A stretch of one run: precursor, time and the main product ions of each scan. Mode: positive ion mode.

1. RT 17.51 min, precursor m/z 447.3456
mz,Height
141.034,72
149.028,7
166.946,6
289.080,98
307.176,23
386.980,5
391.173,5
429.327,26
431.036,100

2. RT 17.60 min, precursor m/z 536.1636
mz,Height
147.065,4
149.045,60
167.055,12
221.084,12
223.063,12
239.094,5
281.051,82
299.061,100
326.965,6
341.018,10
344.976,26
359.028,17
415.036,41

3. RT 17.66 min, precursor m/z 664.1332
mz,Height
479.265,9
518.315,25
558.504,4
607.341,9
608.453,14
618.509,13
619.441,7
645.836,10
646.487,100
647.485,38

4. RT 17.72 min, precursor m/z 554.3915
mz,Height
413.380,11
491.355,7
496.346,100
509.406,15
536.313,7
537.365,5

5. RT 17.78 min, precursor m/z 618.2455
mz,Height
225.950,31
306.032,9
447.171,7
478.413,31
573.440,32
574.544,12
600.367,28
601.466,100

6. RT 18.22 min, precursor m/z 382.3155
mz,Height
103.066,100
175.049,50
305.839,4
322.134,9
337.237,34
346.283,6
347.380,5
364.292,41
365.362,7

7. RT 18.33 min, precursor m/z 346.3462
mz,Height
119.124,44
183.136,6
216.148,4
226.166,69
227.123,5
272.216,4
283.136,11
286.139,6
287.221,6
301.229,19
304.119,4
328.295,14
329.244,11
346.343,100

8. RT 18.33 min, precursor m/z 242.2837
mz,Height
224.200,10
242.284,100

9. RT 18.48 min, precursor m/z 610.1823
mz,Height
149.045,46
167.055,7
184.073,27
221.084,55
239.094,26
266.999,16
281.051,34
285.009,100
299.061,40
344.975,15
355.069,96
400.984,28
415.036,7
418.995,14

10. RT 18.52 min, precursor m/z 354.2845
mz,Height
103.058,100
175.085,71
267.064,5
309.227,9
336.363,16
337.273,34

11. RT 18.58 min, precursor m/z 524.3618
mz,Height
184.029,21
185.051,8
186.010,5
339.305,5
461.278,4
479.254,10
505.382,20
506.389,100

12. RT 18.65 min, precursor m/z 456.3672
mz,Height
271.146,27
393.283,14
411.321,100
438.333,13
439.336,5

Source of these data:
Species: Mus musculus
MS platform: LTQ Orbitrap Velos Pro
This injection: material: lung; time: 1 days; method: lipidomics LC-MS/MS positive mode, LTQ Orbitrap Velos Pro
Data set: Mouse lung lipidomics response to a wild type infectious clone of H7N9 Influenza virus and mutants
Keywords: omics, lipidomics, H7N9
